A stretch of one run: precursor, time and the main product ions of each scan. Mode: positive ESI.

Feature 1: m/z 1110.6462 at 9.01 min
781.549 10
780.538 12
759.574 11
648.629 10
643.300 26
624.616 10
623.314 10
622.311 15
621.318 57
495.301 32
494.353 13
493.354 24
493.317 20
491.332 18
490.351 12
489.396 22
486.377 10
485.293 12
474.427 13
474.320 37
473.317 100
471.280 12
461.356 12
457.828 10
432.520 10
268.297 11
184.072 10
113.061 11

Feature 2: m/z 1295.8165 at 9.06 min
1140.501 9
1086.998 9
759.570 9
681.737 7
681.381 9
680.366 28
679.647 7
679.462 7
679.362 84
677.520 19
676.519 47
676.278 7
675.517 100
674.595 7
674.491 10
673.634 10
673.484 8
672.479 9
671.510 9
671.474 8
656.375 7
644.362 8
637.513 7
617.556 7
617.504 7
366.146 7
313.118 9
78.012 8

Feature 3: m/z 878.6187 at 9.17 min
823.623 18
700.618 15
699.551 16
698.550 42
604.565 16
603.536 14
601.539 14
543.370 14
540.597 18
539.596 65
538.590 86
537.503 47
536.500 91
520.508 15
519.498 23
518.492 100
517.922 15
507.492 14
506.495 14
438.380 13
402.318 15
391.271 14
264.267 24
254.250 15
224.109 14
184.072 38
142.119 15
126.061 17

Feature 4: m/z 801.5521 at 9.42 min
220.177 15
219.174 100
184.073 39

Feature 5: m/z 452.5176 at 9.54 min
452.518 100
419.383 9
408.332 9
406.325 17
380.347 10
366.344 8
364.130 12
361.226 9
350.350 12
327.194 9
325.220 9
319.222 9
315.151 8
299.344 9
289.221 15
280.195 14
275.148 9
242.284 9
228.279 9
226.250 8
221.110 10
214.251 9
211.094 11
195.062 9
192.028 8
140.152 10
136.076 9
111.081 12

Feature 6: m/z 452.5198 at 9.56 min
452.519 100
450.502 9
436.444 8
434.258 7
419.254 7
413.260 8
410.362 7
339.351 7
329.172 8
318.126 9
311.113 7
287.038 8
280.296 7
273.874 10
273.834 10
256.296 7
235.132 8
228.274 9
214.253 7
209.078 7
179.881 7
179.088 7
166.142 7
137.061 9
127.150 10
121.104 16
109.100 7
105.069 8

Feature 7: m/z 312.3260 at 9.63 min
312.326 100
294.326 8
280.299 10
256.263 10
255.158 8
255.120 8
254.129 8
230.147 10
212.109 9
203.091 7
192.075 8
191.129 9
188.068 8
184.088 8
176.073 7
175.059 7
174.054 11
150.103 8
150.071 10
148.083 10
146.062 7
134.061 8
120.043 9
109.062 9
102.091 9
98.100 7
95.087 12
93.071 10

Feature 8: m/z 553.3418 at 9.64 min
551.640 9
551.373 8
550.617 16
499.271 11
498.287 30
497.353 8
497.279 100
492.546 9
463.283 6
452.539 6
441.219 15
407.413 7
394.052 6
338.388 6
320.327 6
319.243 7
296.329 8
269.306 10
268.322 6
265.222 6
264.268 16
259.069 7
175.096 7
156.173 6
142.157 17
137.135 7
133.083 6
124.108 6

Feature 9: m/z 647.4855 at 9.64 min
647.485 100
645.595 42
645.471 20
644.593 37
644.372 10
500.408 9
453.444 9
391.243 11
387.165 9
360.328 9
353.269 11
337.235 12
336.223 15
313.266 9
295.109 11
276.157 10
265.138 10
264.248 12
263.257 9
241.156 10
239.136 10
231.114 11
213.077 9
184.073 10
173.158 10
140.152 12
137.093 10
130.100 10

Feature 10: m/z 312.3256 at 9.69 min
312.326 100
270.130 10
268.297 10
267.288 12
255.130 11
254.146 21
254.108 10
230.142 9
229.130 8
227.133 10
212.117 14
188.071 13
186.050 19
176.992 11
173.103 12
168.038 10
165.121 11
148.091 9
147.098 13
147.072 11
146.060 10
143.907 8
124.078 9
122.108 10
119.089 16
107.085 10
95.082 10
55.012 12

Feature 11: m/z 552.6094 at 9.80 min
552.603 100
550.622 22
550.580 11
549.605 10
549.486 10
518.471 10
493.792 12
493.554 16
492.557 16
433.360 12
415.385 11
406.384 10
341.214 10
307.293 14
301.140 10
299.308 10
297.335 15
296.334 29
268.333 11
268.293 10
264.263 25
183.127 10
181.091 10
174.151 11
169.200 13
163.158 12
97.102 10
63.890 12

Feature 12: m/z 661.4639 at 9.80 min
661.470 100
659.294 16
603.511 15
530.447 15
504.347 15
489.357 35
469.328 17
467.379 22
406.236 14
405.223 17
393.221 15
383.280 14
369.689 16
291.219 22
264.270 17
254.106 16
252.262 15
239.124 15
227.194 15
217.080 13
182.106 17
181.126 17
181.081 14
178.121 17
171.064 15
149.104 14
133.092 30
97.087 16

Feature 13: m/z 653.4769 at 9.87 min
653.479 67
651.647 12
634.636 16
618.620 13
609.473 12
351.248 13
339.292 13
337.271 26
318.303 12
317.206 19
286.306 22
284.253 13
282.280 25
265.274 18
264.269 100
260.160 14
259.181 13
252.272 39
250.254 14
215.151 15
215.125 12
183.175 13
169.156 12
165.126 15
156.114 15
144.110 17
125.136 15
124.091 12

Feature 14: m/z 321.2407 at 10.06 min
319.190 71
319.163 100
318.158 46
308.674 36
285.118 34
278.150 56
251.154 41
251.120 47
240.117 39
239.133 53
213.115 26
206.114 47
198.819 53
149.101 48
123.954 48
119.083 25
117.063 44
110.074 53
109.081 47
97.051 53

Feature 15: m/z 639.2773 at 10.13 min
639.270 9
622.323 10
621.310 9
527.143 9
472.070 10
451.123 10
398.056 9
396.073 9
395.061 15
335.176 36
335.125 9
325.299 9
280.116 32
279.160 8
279.116 100
271.206 43
264.262 10
263.068 9
258.158 9
254.290 9
243.173 10
223.051 28
215.144 23
213.161 10
193.042 18
187.030 11
147.114 12
133.067 9

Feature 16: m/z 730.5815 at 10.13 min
730.580 9
672.563 6
619.095 6
603.374 5
591.521 7
550.513 6
532.506 12
520.529 9
510.706 7
502.487 9
466.532 32
419.230 6
389.151 5
335.186 5
322.277 6
305.213 6
297.292 5
286.321 6
279.114 7
264.330 7
264.267 17
252.266 7
251.167 6
211.201 6
208.136 5
184.074 100
95.105 6
95.086 5

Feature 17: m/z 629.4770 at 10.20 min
629.475 100
626.918 9
585.469 8
575.495 10
466.530 10
377.288 8
359.183 8
320.165 9
318.222 9
317.204 16
316.180 8
314.280 20
313.287 9
301.143 8
283.186 9
277.220 13
277.183 8
272.235 10
264.262 8
262.224 11
260.162 8
242.833 10
240.963 8
194.059 9
165.165 8
146.025 9
121.100 10
108.081 8

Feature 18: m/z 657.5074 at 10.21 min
657.505 100
655.493 81
637.495 12
618.581 13
532.473 12
466.532 22
455.497 13
455.393 15
445.396 12
421.420 14
403.336 15
401.331 12
335.259 14
319.236 13
319.214 25
308.329 24
294.942 17
288.148 12
283.285 13
260.169 16
246.227 13
231.114 16
223.131 12
221.149 18
184.210 12
151.142 13
140.146 15
103.078 13

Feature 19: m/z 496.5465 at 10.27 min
496.545 100
494.571 27
494.403 6
493.555 11
480.548 7
479.500 8
478.529 16
355.194 7
317.241 7
273.177 7
268.296 13
265.256 8
258.281 12
258.162 8
254.285 16
253.213 7
244.267 7
242.279 12
240.268 16
193.127 7
182.972 7
163.151 7
147.119 7
137.073 6
133.088 7
124.111 7
107.083 8
47.045 6

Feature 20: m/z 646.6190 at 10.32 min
593.387 10
549.555 9
512.406 10
501.494 9
379.368 10
334.276 10
308.331 11
283.281 16
283.175 11
282.323 9
282.278 33
280.263 26
275.198 10
274.987 9
264.269 100
263.255 25
262.248 25
254.219 12
252.261 14
250.248 9
250.069 15
221.117 10
212.208 9
161.083 11
138.021 13
133.087 11
124.094 13
82.077 10

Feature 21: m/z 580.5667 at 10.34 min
580.563 100
578.420 19
545.513 15
537.594 16
535.573 13
534.515 16
521.594 16
520.580 53
519.924 18
469.383 13
467.533 16
465.258 14
435.331 16
433.323 23
396.408 16
338.359 14
282.313 14
282.280 18
266.275 13
196.124 17
181.152 13
171.001 14
160.108 13
139.145 17
135.005 15
120.991 14
113.133 13
109.065 17

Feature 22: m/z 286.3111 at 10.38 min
246.152 11
225.113 11
213.075 12
204.096 10
203.131 16
202.086 32
201.075 9
200.072 19
199.060 12
189.079 11
188.099 11
186.055 73
181.083 11
176.067 26
175.064 100
174.053 16
171.207 12
147.069 13
146.060 46
142.957 16
132.042 11
113.964 13
111.892 9
110.105 16
109.100 10
101.995 14
95.084 17
93.967 10

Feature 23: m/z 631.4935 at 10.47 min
631.491 100
629.474 15
628.615 19
627.660 10
576.509 10
575.506 10
516.056 11
480.542 11
441.115 11
410.066 11
386.310 11
341.312 12
337.268 19
330.316 13
321.235 10
319.242 13
291.216 10
284.914 14
278.080 11
264.265 10
253.111 12
239.240 12
204.149 10
197.080 14
140.148 10
135.118 11
135.007 11
105.048 14

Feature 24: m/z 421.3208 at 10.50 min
421.322 100
419.416 8
419.314 7
419.278 9
410.134 7
404.258 6
377.294 9
358.052 7
348.124 7
347.172 8
345.212 7
338.399 6
338.168 7
326.037 10
307.198 7
296.154 7
277.205 9
277.169 8
211.089 14
207.142 7
195.095 6
182.082 9
181.101 9
169.070 7
158.957 8
151.039 9
146.980 7
141.085 8

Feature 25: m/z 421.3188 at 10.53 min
421.320 100
419.387 8
419.271 16
419.264 11
403.315 14
371.322 8
365.181 9
361.199 9
350.145 9
322.155 8
310.314 9
291.306 9
287.236 11
286.146 8
224.093 8
223.133 13
219.087 8
211.085 8
193.076 10
189.122 14
185.106 8
184.061 10
182.082 9
169.080 14
166.098 8
124.082 9
109.102 10
97.028 11

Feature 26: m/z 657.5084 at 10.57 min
657.506 100
655.581 14
655.501 18
655.446 13
624.756 11
614.169 11
602.525 15
550.483 11
483.534 23
482.522 13
458.003 10
377.262 10
365.250 11
348.159 10
338.279 11
321.240 11
319.227 20
283.262 11
269.134 11
221.155 10
195.118 11
164.068 12
163.112 11
150.064 14
133.108 11
133.085 10
124.086 30
124.036 17

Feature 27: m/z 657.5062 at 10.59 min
657.504 100
655.560 6
654.665 7
613.489 6
527.475 6
518.393 6
482.536 6
445.405 6
381.170 6
375.258 8
355.286 10
337.278 6
322.233 6
321.246 6
320.232 6
319.217 10
314.270 6
289.096 6
231.211 6
223.101 7
222.232 7
220.213 7
210.079 6
178.099 6
163.148 7
124.095 6
111.119 6
107.087 7

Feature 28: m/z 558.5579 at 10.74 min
558.557 100
556.637 12
556.579 73
556.479 11
555.920 12
555.557 11
554.126 12
538.419 11
513.494 14
513.328 12
509.211 12
479.475 11
420.337 11
335.251 12
322.341 11
311.745 11
305.063 16
284.263 13
270.279 23
251.025 11
242.249 12
233.228 11
205.005 11
203.105 12
186.184 15
172.168 10
97.098 13
70.881 17

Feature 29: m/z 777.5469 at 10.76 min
777.552 100
774.979 17
586.559 13
523.506 14
521.343 14
496.567 15
495.571 28
494.562 41
483.534 28
482.530 33
480.664 15
480.544 14
413.342 13
388.261 15
334.280 17
299.155 18
286.180 26
265.161 20
264.239 13
261.166 15
260.168 13
194.202 13
184.070 25
181.128 13
167.099 13
165.124 13
146.980 14
132.099 14

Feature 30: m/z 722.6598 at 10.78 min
722.662 100
720.664 16
719.827 16
666.489 17
627.534 14
605.566 10
589.448 10
562.548 11
523.466 11
511.569 15
496.574 15
495.576 16
494.566 55
483.528 17
482.529 41
480.547 22
409.282 10
397.362 12
313.270 10
279.273 10
260.238 10
260.161 17
239.244 10
218.115 12
164.007 11
133.085 11
117.094 11
105.067 10

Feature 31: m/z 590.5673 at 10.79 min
590.568 100
588.550 21
588.484 14
587.596 11
587.502 16
587.451 20
575.623 12
572.554 10
531.478 11
510.279 13
483.519 11
436.452 15
433.335 10
377.983 10
340.322 13
327.333 17
314.288 11
310.313 10
264.272 14
239.262 12
239.149 20
230.987 11
224.243 12
162.993 11
153.170 11
133.095 13
113.136 11
109.100 11

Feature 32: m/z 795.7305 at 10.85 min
670.615 5
536.574 11
511.562 8
510.562 11
510.031 5
496.568 6
495.568 15
494.565 10
485.697 5
481.532 5
423.346 5
345.242 4
331.198 5
311.173 5
286.181 5
274.179 6
261.168 23
260.202 6
260.165 100
258.152 6
251.126 6
249.255 5
245.226 5
200.158 4
179.101 5
165.124 5
144.114 5
123.861 5

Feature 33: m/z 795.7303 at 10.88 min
749.494 6
738.520 6
657.499 7
605.592 7
536.576 16
511.558 9
510.560 18
510.509 7
496.579 7
495.572 10
494.565 46
493.332 7
483.534 9
482.537 9
465.313 8
375.286 7
274.196 6
262.168 9
261.167 24
260.163 100
259.153 9
258.282 7
258.148 7
195.001 8
191.107 6
185.077 8
167.009 7
147.081 8

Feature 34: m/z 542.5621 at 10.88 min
542.563 22
540.663 5
540.552 100
540.446 12
540.379 5
539.593 37
538.594 5
531.101 5
526.520 4
523.496 5
522.562 7
482.517 5
369.058 5
287.310 5
286.311 13
283.318 6
283.278 12
282.316 5
277.345 5
271.323 5
265.274 9
264.271 8
260.158 7
257.121 4
200.240 5
181.948 5
175.033 4
123.116 5

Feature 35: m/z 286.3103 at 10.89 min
269.082 15
248.198 11
246.145 15
241.146 14
239.111 11
209.097 13
202.088 23
201.076 11
199.064 12
189.082 15
188.069 37
187.057 18
186.054 50
176.066 25
175.062 100
174.052 18
163.074 10
163.003 11
159.115 10
158.057 10
155.089 11
151.117 11
147.068 12
146.061 22
130.064 11
121.100 18
106.065 10
103.142 10

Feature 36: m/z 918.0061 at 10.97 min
510.556 6
496.571 11
495.569 48
494.566 100

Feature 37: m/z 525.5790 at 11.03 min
525.579 100
523.599 82
523.569 41
522.693 17
522.600 42
510.504 11
507.570 14
506.564 26
506.525 28
496.499 11
483.526 12
482.525 26
288.201 12
287.311 13
286.305 18
286.184 19
272.323 12
272.293 11
270.311 12
269.296 11
268.301 44
266.292 13
254.299 12
242.286 13
240.272 12
238.187 16
238.074 11
175.083 13

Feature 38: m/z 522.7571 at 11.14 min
522.756 100
520.743 9
520.443 5
483.680 7
482.687 7
480.589 4
479.561 4
479.328 5
475.488 4
465.664 4
451.365 5
413.416 5
286.277 9
271.319 4
258.232 6
234.033 4
217.267 5
211.200 4
210.135 5
195.125 4
175.148 4
163.127 5
153.178 4
123.154 4
109.134 5
77.046 5

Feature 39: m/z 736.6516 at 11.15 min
695.581 17
663.557 18
639.620 14
621.580 13
619.613 32
607.477 20
551.410 17
520.574 13
511.650 15
510.659 17
494.675 13
282.315 13
269.283 13
255.270 14
227.228 14
199.026 15
195.153 16
185.113 15
184.102 100
177.133 12
175.175 13
166.111 13
164.033 59
146.018 15
135.138 14
125.019 16
124.105 16
120.993 22

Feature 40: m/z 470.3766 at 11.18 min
470.375 100
468.534 18
450.513 9
450.460 10
427.202 11
421.237 10
416.360 8
406.246 8
313.811 15
309.106 10
300.283 10
287.182 10
277.291 12
258.937 8
254.288 10
244.119 9
242.278 16
230.241 12
229.105 10
212.233 10
198.990 10
189.108 9
177.121 9
144.972 8
138.907 10
133.115 9
98.097 10
95.048 11

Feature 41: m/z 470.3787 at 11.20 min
470.377 100
468.532 7
468.518 10
467.536 19
467.336 9
454.529 8
451.331 8
450.208 7
427.754 11
311.162 7
296.319 8
296.295 11
283.108 7
275.069 7
270.309 7
268.294 9
265.177 9
265.138 8
260.171 12
243.291 7
226.993 9
226.960 10
221.232 7
182.079 10
166.162 8
126.065 9
120.041 9
118.087 8

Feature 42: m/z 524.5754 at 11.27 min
524.576 100
522.698 3
522.592 65
521.324 3
507.568 7
506.567 9
482.532 6
288.196 3
286.313 3
282.319 6
272.297 5
269.300 6
268.302 5
260.160 3

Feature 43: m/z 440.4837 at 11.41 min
440.479 60
438.466 100
424.067 12
371.147 14
354.373 11
318.289 11
312.328 11
269.297 12
255.317 13
242.241 11
240.264 25
235.184 11
230.250 20
226.258 17
216.228 11
214.217 24
213.165 12
212.233 12
210.016 14
200.198 11
199.224 18
198.241 13
198.220 12
197.214 11
186.188 14
185.212 13
170.153 11
166.111 14

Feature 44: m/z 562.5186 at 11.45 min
562.519 100
560.503 15
559.434 13
544.536 10
523.572 10
522.560 9
518.549 12
511.745 13
506.568 14
458.246 9
435.117 10
387.081 9
369.235 9
359.322 9
337.158 10
296.247 9
283.169 11
267.267 11
264.272 12
225.093 10
177.107 10
166.158 10
162.106 14
144.084 12
140.141 10
124.118 25
124.086 10
114.093 9

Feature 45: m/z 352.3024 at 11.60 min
352.303 100
350.205 8
315.932 6
313.178 7
307.115 9
307.091 9
294.311 8
294.283 14
283.135 8
254.086 5
227.190 8
225.035 6
221.034 7
214.213 8
186.100 8
184.896 8
181.062 6
179.080 7
176.102 9
166.096 7
158.975 8
124.089 12
119.081 8
95.086 10

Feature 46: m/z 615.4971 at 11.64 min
615.494 100
613.646 16
613.455 9
612.646 12
605.197 7
569.529 9
558.506 9
555.269 7
552.677 11
415.308 8
403.392 7
380.318 10
366.406 7
358.072 9
347.266 7
335.255 8
296.898 8
264.265 7
234.134 8
230.990 8
223.072 8
191.033 9
167.079 7
165.170 8
155.147 8
136.088 7
124.089 9
111.081 7

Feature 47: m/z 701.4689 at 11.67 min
699.681 17
642.533 20
641.512 41
615.495 17
548.493 13
524.580 13
510.577 15
461.374 11
443.226 13
422.076 14
412.392 14
365.269 12
360.200 12
332.132 12
330.219 12
311.296 13
295.120 14
291.246 13
282.149 12
277.219 12
260.161 13
251.236 15
221.140 11
195.143 15
191.093 17
185.088 15
184.118 12
184.074 100

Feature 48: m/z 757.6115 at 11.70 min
757.606 15
755.448 15
621.604 15
621.530 16
621.148 12
620.528 16
619.528 16
588.545 13
574.605 14
573.529 12
522.556 14
510.575 26
494.570 13
482.557 17
456.380 14
453.360 15
341.313 13
339.292 23
329.233 13
313.272 15
310.307 13
289.245 16
212.098 16
191.126 12
184.075 100
162.030 15
149.016 14
94.069 13

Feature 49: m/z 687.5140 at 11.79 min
685.655 18
685.617 15
684.652 33
684.633 15
684.622 18
654.037 15
640.947 16
635.223 17
620.526 43
619.529 100
618.601 15
616.531 21
600.941 14
510.553 14
509.585 14
490.903 16
433.335 14
432.359 17
388.368 16
350.272 13
329.158 16
324.318 14
320.257 13
309.276 21
251.095 18
166.085 16
124.084 17
109.077 16

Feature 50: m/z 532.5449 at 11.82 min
532.546 100
530.550 19
530.487 22
530.374 19
529.552 18
529.409 15
529.366 15
514.486 14
491.503 18
489.311 14
489.219 15
463.238 17
460.487 14
292.259 17
284.300 63
268.310 18
263.155 14
257.004 22
251.013 13
179.189 25
158.860 21
131.094 14
130.160 24
125.070 14
124.084 22
123.114 20
117.089 16
95.088 13

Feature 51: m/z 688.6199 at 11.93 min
688.623 74
686.954 10
686.635 15
686.545 10
686.334 9
622.541 11
621.553 10
620.530 21
619.527 100
589.471 10
508.650 9
508.583 9
463.391 9
426.238 9
424.439 11
377.279 13
349.250 11
334.164 11
326.853 9
309.280 16
303.153 10
282.276 11
269.010 10
235.129 10
215.067 10
205.096 9
133.083 10
111.121 10

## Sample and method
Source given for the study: Pseudomonas aeruginosa group
Acquired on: maXis
Material: sputum culture in artificial CF medium
Setting: pH 85
Health: cystic fibrosis
Title: WinCF pH Experiments
Keywords: cystic fibrosis
